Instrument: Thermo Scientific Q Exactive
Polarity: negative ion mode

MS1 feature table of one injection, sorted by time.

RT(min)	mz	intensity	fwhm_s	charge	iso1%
11.00	140.964	1.9e5	7	-	-
11.01	83.001	4.5e4	32	-	-
11.04	105.955	3.4e4	4	-	-
11.05	97.000	5.5e4	10	-	-
11.09	156.999	8.0e4	6	-	-
11.09	141.070	7.1e4	3	-	-
11.09	96.939	5.4e4	4	-	-
11.10	535.084	5.2e4	14	-	-
11.12	105.955	3.2e4	5	-	-
11.12	155.064	2.8e4	11	-	-
11.13	83.049	4.1e4	6	-	-
11.13	96.939	4.0e4	3	-	-
11.13	83.001	3.2e4	3	-	-
11.14	156.999	8.1e4	4	-	-
11.20	156.999	8.3e4	4	-	-
11.20	83.001	4.3e4	6	-	-
11.20	97.001	2.9e4	3	-	-
11.20	154.940	2.9e4	31	-	-
11.23	105.955	3.7e4	10	-	-
11.28	217.108	3.2e4	15	-	-
11.31	141.071	1.9e5	4	-	-
11.34	179.038	2.2e5	59	-	-
11.36	141.071	1.8e5	3	-	-
11.36	97.000	5.0e4	8	-	-
11.36	83.049	4.2e4	18	-	-
11.36	155.064	2.9e4	11	-	-
11.38	227.101	8.6e4	35	-	-
11.39	140.963	1.8e5	3	-	-
11.41	97.001	4.1e4	4	-	-
11.41	136.863	3.3e4	22	-	-
11.42	105.955	3.3e4	4	-	-
11.44	217.108	2.9e4	16	-	-
11.46	156.999	8.8e4	17	-	-
11.50	140.963	1.8e5	5	-	-
11.52	105.955	2.8e4	6	-	-
11.52	83.050	2.8e4	6	-	-
11.53	140.964	1.8e5	3	-	-
11.58	105.955	3.2e4	11	-	-
11.59	141.071	1.8e5	8	-	-
11.59	97.000	4.3e4	5	-	-
11.60	156.999	7.7e4	5	-	-
11.61	179.038	2.0e5	18	-	-
11.61	83.050	3.1e4	9	-	-
11.65	105.955	3.9e4	20	-	-
11.67	156.999	8.3e4	6	-	-
11.67	136.863	2.8e4	3	-	-
11.70	141.070	1.7e5	2	-	-
11.75	140.963	1.7e5	8	-	-
11.75	156.999	8.5e4	4	-	-
11.79	123.989	2.8e4	136	-	-
11.82	83.050	3.0e4	4	-	-
11.85	179.038	2.1e5	22	-	-
11.90	141.070	1.7e5	4	-	-
11.98	156.999	8.7e4	14	-	-
11.98	105.955	3.4e4	9	-	-
11.99	136.863	3.2e4	21	-	-
12.01	140.963	1.7e5	9	-	-
12.02	141.071	1.7e5	6	-	-
12.04	83.001	4.3e4	32	-	-
12.05	156.999	8.4e4	5	-	-
12.07	141.071	1.8e5	4	-	-
12.10	143.991	8.2e4	125	-	-
12.12	97.001	3.3e4	34	-	-
12.15	156.999	8.2e4	4	-	-
12.16	105.955	3.6e4	7	-	-
12.18	136.863	3.6e4	27	-	-
12.19	156.999	8.5e4	3	-	-
12.24	141.071	1.8e5	13	-	-
12.24	83.049	4.3e4	17	-	-
12.24	155.064	2.8e4	17	-	-
12.27	105.955	2.9e4	6	-	-
12.28	179.038	2.1e5	9	-	-
12.28	140.963	1.8e5	3	-	-
12.29	83.001	4.5e4	32	-	-
12.32	140.963	1.7e5	6	-	-
12.34	179.038	2.0e5	9	-	-
12.34	141.070	1.9e5	7	-	-
12.37	156.999	7.7e4	3	-	-
12.40	140.963	1.9e5	5	-	-
12.41	105.955	4.3e4	8	-	-
12.46	364.961	2.9e4	54	-	-
12.47	83.049	4.7e4	28	-	-
12.48	105.955	4.4e4	8	-	-
12.48	217.108	3.2e4	39	-	-
12.53	260.976	8.7e4	323	-	-
12.53	97.000	4.3e4	22	-	-
12.53	155.063	2.9e4	68	-	-
12.54	136.863	2.9e4	11	-	-
12.56	141.071	2.1e5	12	1	5
12.56	121.072	3.1e4	68	-	-
12.58	140.963	1.7e5	8	-	-
12.60	179.038	2.2e5	32	-	-
12.63	143.916	1.4e5	49	-	-
12.63	181.009	7.5e4	128	-	-
12.63	162.960	2.8e4	98	-	-
12.65	282.958	9.0e4	146	-	-
12.67	140.964	2.1e5	11	-	-
12.67	83.001	4.3e4	22	-	-
12.67	96.939	4.2e4	15	-	-
12.68	105.955	4.3e4	10	-	-
12.70	136.863	3.7e4	12	-	-
12.71	204.971	6.7e4	121	-	-
12.71	286.974	3.0e4	69	-	-
12.74	246.981	7.0e4	101	-	-
12.75	299.006	4.4e4	38	-	-
12.76	236.971	2.8e4	68	-	-
12.77	120.987	3.0e4	23	-	-
12.78	140.963	1.8e5	4	1	5
12.79	141.071	1.9e5	6	-	-
12.84	158.082	1.9e5	3	-	-
12.84	140.964	1.8e5	13	-	-
12.84	124.052	1.6e5	3	-	-
12.84	144.067	1.4e5	3	-	-
12.84	172.098	1.3e5	3	-	-
12.84	130.051	9.3e4	3	-	-
12.84	269.212	7.6e4	4	-	-
12.84	271.228	7.4e4	3	-	-
12.84	186.113	5.5e4	3	-	-
12.84	305.023	3.5e4	36	-	-
12.84	155.108	3.5e4	5	-	-
12.84	162.020	3.4e4	6	-	-
12.84	213.113	3.2e4	3	-	-
12.84	127.015	3.1e4	9	-	-
12.84	255.197	3.1e4	8	-	-
12.84	187.134	2.8e4	10	-	-
12.85	132.982	4.0e4	31	-	-
12.86	148.907	4.7e4	25	-	-
12.88	105.955	4.0e4	13	-	-
12.89	103.004	3.3e5	21	1	4
12.89	115.004	7.4e4	21	-	-
12.89	177.040	5.2e4	22	-	-
12.90	96.976	1.1e5	40	-	-
12.90	98.972	5.0e4	12	-	-
12.92	189.040	4.6e4	17	-	-
12.93	175.025	5.1e4	7	-	-
12.93	240.871	3.9e4	7	-	-
12.93	162.893	3.3e4	8	-	-
12.96	121.072	2.9e4	24	-	-
12.99	196.976	4.0e4	9	-	-
12.99	171.911	2.8e4	15	-	-
13.00	105.955	3.6e4	16	-	-
13.00	154.941	3.1e4	7	-	-
13.01	98.025	3.2e5	2	-	-
13.01	116.035	1.6e5	2	-	-
13.01	130.061	1.5e5	7	-	-
13.01	124.052	1.2e5	2	-	-
13.01	106.041	1.1e5	10	-	-
13.01	144.067	6.9e4	2	-	-
13.01	118.051	6.7e4	2	-	-
13.01	108.046	6.3e4	7	-	-
13.01	158.082	5.8e4	2	-	-
13.01	83.001	4.8e4	11	-	-
13.01	86.025	4.5e4	7	-	-
13.01	124.040	4.3e4	4	-	-
13.01	77.015	4.1e4	4	-	-
13.01	135.051	4.1e4	5	-	-
13.01	99.047	4.0e4	9	-	-
13.01	129.077	3.9e4	6	-	-
13.01	172.098	3.0e4	7	-	-
13.01	165.067	2.8e4	42	-	-
13.02	184.098	1.3e5	14	-	-
13.02	102.056	6.8e4	42	-	-
13.02	147.020	3.0e4	7	-	-
13.02	215.051	3.0e4	13	-	-
13.03	134.895	2.0e5	12	-	-
13.03	97.000	6.8e4	4	-	-
13.03	115.004	4.3e4	71	-	-
13.04	195.906	1.8e5	10	1	9
13.04	192.911	5.0e4	9	-	-
13.04	118.927	3.2e4	13	-	-
13.05	158.939	3.0e5	12	-	-
13.05	160.936	1.3e5	10	-	-
13.05	117.929	1.2e5	11	-	-
13.05	294.993	8.1e4	19	-	-
13.05	159.939	6.2e4	11	-	-
13.05	114.934	5.6e4	12	-	-
13.05	174.934	3.5e4	10	-	-
13.05	173.009	2.8e4	17	-	-
13.06	111.009	2.0e5	26	-	-
13.06	236.953	7.9e4	9	-	-
13.06	136.892	6.2e4	13	-	-
13.06	115.921	6.1e4	10	-	-
13.06	194.030	3.1e4	21	-	-
13.07	196.895	6.7e4	9	-	-
13.07	98.974	4.8e4	45	-	-
13.08	179.038	2.5e5	11	-	-
13.08	156.999	1.1e5	40	-	-
13.08	193.024	3.4e4	24	-	-
13.08	132.924	2.8e4	10	-	-
13.08	217.108	2.8e4	144	-	-
13.09	194.946	1.3e5	30	-	-
13.09	96.939	7.8e4	11	-	-
13.11	97.000	7.7e4	14	-	-
13.11	176.936	5.8e4	26	-	-
13.11	336.887	3.0e4	26	-	-
13.12	156.999	1.0e5	2	-	-
13.14	159.965	4.5e4	26	-	-
13.15	140.963	1.5e5	9	-	-
13.15	198.918	3.0e4	31	-	-
13.16	216.928	1.1e5	36	-	-
13.17	156.999	1.2e5	6	-	-
13.22	155.064	3.9e4	26	-	-
13.27	96.939	6.4e4	15	-	-
13.27	83.001	3.6e4	3	-	-
13.30	141.071	1.4e5	6	-	-
13.30	97.000	5.8e4	8	-	-
13.34	156.999	1.1e5	8	-	-
13.35	129.092	6.2e4	145	-	-
13.37	83.001	3.9e4	30	-	-
13.38	140.964	1.5e5	13	-	-
13.40	97.000	5.5e4	6	-	-
13.42	155.064	3.3e4	10	-	-
13.44	140.963	1.5e5	11	-	-
13.44	156.999	1.1e5	18	-	-
13.44	154.940	3.9e4	14	-	-
13.49	83.050	3.2e4	11	-	-
13.50	179.038	2.5e5	13	-	-
13.50	158.082	6.2e4	3	-	-
13.50	172.098	4.0e4	3	-	-
13.50	255.197	3.3e4	3	-	-
13.54	155.063	3.9e4	16	-	-
13.54	121.072	2.8e4	66	-	-
13.55	141.070	1.5e5	10	-	-
13.58	141.071	1.1e5	5	-	-
13.65	157.123	1.7e5	540	-	-
13.65	154.941	3.6e4	15	-	-
13.65	83.001	3.5e4	15	-	-
13.68	117.056	2.4e5	3	-	-
13.68	116.035	2.2e5	3	-	-
13.68	105.017	2.0e5	13	-	-
13.68	130.051	1.5e5	3	-	-
13.68	124.052	1.1e5	3	-	-
13.68	144.067	9.9e4	3	-	-
13.68	104.021	8.8e4	38	-	-
13.68	92.034	8.8e4	3	-	-
13.68	118.051	7.9e4	3	-	-
13.68	158.082	7.8e4	3	-	-
13.68	83.049	5.7e4	11	-	-
13.68	153.017	5.3e4	3	-	-
13.68	172.098	5.0e4	3	-	-
13.68	127.015	4.2e4	3	-	-
13.68	165.038	4.1e4	4	-	-
13.68	102.020	3.2e4	3	-	-
13.69	179.038	2.4e5	3	-	-
13.69	141.071	1.7e5	4	-	-
13.81	96.939	3.6e4	6	-	-
13.81	154.941	3.1e4	6	-	-
13.81	83.001	2.9e4	6	-	-
13.86	143.108	1.3e5	161	-	-
13.96	179.038	2.6e5	42	-	-
13.96	140.963	1.5e5	3	-	-
13.97	156.999	1.3e5	101	-	-
14.04	141.070	1.5e5	10	-	-
14.12	141.071	1.6e5	7	-	-
14.13	97.000	4.0e4	13	-	-
14.13	83.049	3.9e4	25	-	-
14.14	96.939	3.7e4	22	-	-
14.21	105.955	3.2e4	47	-	-
14.23	141.071	1.5e5	10	-	-
14.24	97.000	3.9e4	36	-	-
14.26	141.070	1.3e5	3	-	-
14.26	140.963	1.2e5	5	-	-
14.27	140.963	1.6e5	20	-	-
14.37	83.001	3.7e4	38	-	-
14.46	98.974	2.8e4	4	-	-
14.48	154.941	3.5e4	15	-	-
14.49	140.964	1.5e5	3	-	-
14.56	141.071	1.2e5	5	-	-
14.64	141.071	1.6e5	13	-	-
14.71	148.907	4.0e4	143	-	-
14.72	154.941	3.8e4	8	-	-
14.79	140.963	1.5e5	5	-	-
14.82	141.070	1.5e5	7	-	-
14.89	155.064	3.7e4	12	-	-
14.89	83.049	3.5e4	26	-	-
14.89	83.001	3.0e4	7	-	-
14.92	141.071	1.5e5	13	-	-
14.96	155.063	3.9e4	31	-	-
15.01	141.070	1.2e5	6	-	-
15.02	280.957	3.7e4	128	-	-
15.03	198.954	6.7e4	183	-	-
15.13	140.964	1.5e5	7	-	-
15.13	204.971	6.0e4	106	-	-
15.13	340.924	2.8e4	127	-	-
15.27	158.082	5.9e4	3	-	-
15.27	255.197	3.0e4	2	-	-
15.27	217.108	2.9e4	3	-	-
15.29	83.001	3.8e4	32	-	-
15.32	141.070	1.6e5	11	-	-
15.38	140.963	1.7e5	15	-	-
15.38	174.955	3.1e4	66	-	-
15.39	213.015	5.8e4	370	-	-
15.40	156.999	1.1e5	6	-	-
15.40	97.001	4.3e4	7	-	-
15.40	155.064	3.7e4	6	-	-
15.40	105.955	3.6e4	26	-	-
15.41	141.070	1.6e5	6	-	-
15.41	115.004	5.4e4	11	-	-
15.42	203.023	6.0e4	25	-	-
15.42	72.993	5.4e4	14	-	-
15.43	140.964	1.6e5	10	-	-
15.43	159.939	3.2e4	13	-	-
15.43	154.941	3.1e4	6	-	-
15.44	141.071	1.8e5	15	-	-
15.45	202.029	3.1e4	21	-	-
15.47	96.939	5.0e4	7	-	-
15.48	86.025	7.4e4	9	-	-
15.48	134.866	4.9e4	17	-	-
15.49	154.947	2.0e5	107	-	-
15.49	218.006	9.0e4	19	1	24
15.49	196.994	4.8e4	72	-	-
15.49	173.957	4.2e4	78	-	-
15.49	137.072	4.0e4	9	-	-
15.50	117.056	2.2e5	14	-	-
15.50	116.035	1.9e5	8	-	-
15.50	131.071	1.9e5	14	-	-
15.50	126.056	1.6e5	13	-	-
15.50	123.057	1.3e5	14	-	-
15.50	132.868	1.2e5	100	-	-
15.50	130.051	1.2e5	10	-	-
15.50	118.051	1.2e5	3	-	-
15.50	145.087	1.1e5	11	-	-
15.50	112.041	1.0e5	15	-	-
15.50	137.036	1.0e5	13	-	-
15.50	100.004	9.5e4	5	-	-
15.50	134.865	7.3e4	44	-	-
15.50	165.078	6.1e4	10	-	-
15.50	94.972	5.6e4	16	-	-
15.50	77.015	5.5e4	2	-	-
15.50	83.049	5.4e4	11	-	-
15.50	122.061	5.1e4	16	-	-
15.50	224.803	4.8e4	14	-	-
15.50	299.006	4.7e4	15	-	-
15.50	110.025	4.5e4	19	-	-
15.50	305.023	4.1e4	3	-	-
15.50	92.025	4.0e4	13	-	-
15.50	140.072	3.8e4	10	-	-
15.50	230.103	3.4e4	9	-	-
15.50	116.973	3.4e4	11	-	-
15.50	136.863	3.4e4	5	-	-
15.50	172.106	3.2e4	17	-	-
15.50	314.946	3.0e4	20	-	-
15.50	319.140	2.9e4	5	-	-
15.50	226.802	2.9e4	12	-	-
15.50	89.051	2.8e4	7	-	-
15.51	269.212	1.3e5	8	-	-
15.51	213.150	9.8e4	5	-	-
15.51	173.082	9.3e4	20	-	-
15.51	243.124	9.2e4	5	-	-
15.51	159.103	7.9e4	11	-	-
15.51	173.118	6.8e4	8	-	-
15.51	121.072	3.7e4	26	-	-
15.51	140.036	3.4e4	11	-	-
15.51	165.997	3.3e4	11	-	-
15.51	217.108	3.1e4	20	-	-
15.51	227.165	2.9e4	19	-	-
15.51	186.114	2.9e4	6	-	-
15.51	299.259	2.8e4	4	-	-
15.52	115.004	6.1e4	12	-	-
15.53	108.046	7.6e4	11	-	-
15.53	137.061	4.4e4	8	-	-
15.54	235.954	2.7e5	9	-	-
15.54	184.098	2.3e5	8	-	-
15.54	191.056	1.1e5	18	-	-
15.54	298.932	8.2e4	15	-	-
15.54	87.020	5.8e4	25	-	-
15.54	241.108	4.9e4	8	-	-
15.54	505.988	4.8e4	8	-	-
15.54	305.161	4.5e4	8	-	-
15.54	321.156	4.1e4	5	-	-
15.54	303.145	4.0e4	11	-	-
15.54	95.050	3.7e4	8	-	-
15.54	278.001	3.4e4	13	-	-
15.54	315.145	3.3e4	12	-	-
15.54	219.051	3.2e4	19	-	-
15.55	217.836	5.6e4	15	-	-
15.55	189.041	3.7e4	19	-	-
15.55	276.895	3.4e4	26	-	-
15.55	99.020	3.0e4	17	-	-
15.55	94.992	3.0e4	10	-	-
15.56	130.061	2.3e5	9	-	-
15.56	96.939	2.1e5	4	-	-
15.56	102.056	1.9e5	10	-	-
15.56	99.926	1.5e5	23	-	-
15.56	215.838	1.2e5	16	-	-
15.56	88.040	1.1e5	10	-	-
15.56	117.929	1.1e5	21	-	-
15.56	163.025	9.5e4	11	-	-
15.56	179.056	6.9e4	11	-	-
15.56	78.936	6.1e4	3	-	-
15.56	205.035	5.5e4	15	-	-
15.56	115.051	3.7e4	11	-	-
15.56	121.041	3.5e4	7	-	-
15.56	127.051	3.5e4	15	-	-
15.56	175.025	3.4e4	16	-	-
15.56	113.036	2.9e4	15	-	-
15.56	171.911	2.8e4	5	-	-
15.57	216.928	3.1e5	11	-	-
15.57	143.916	1.1e5	19	-	-
15.57	141.071	1.0e5	5	-	-
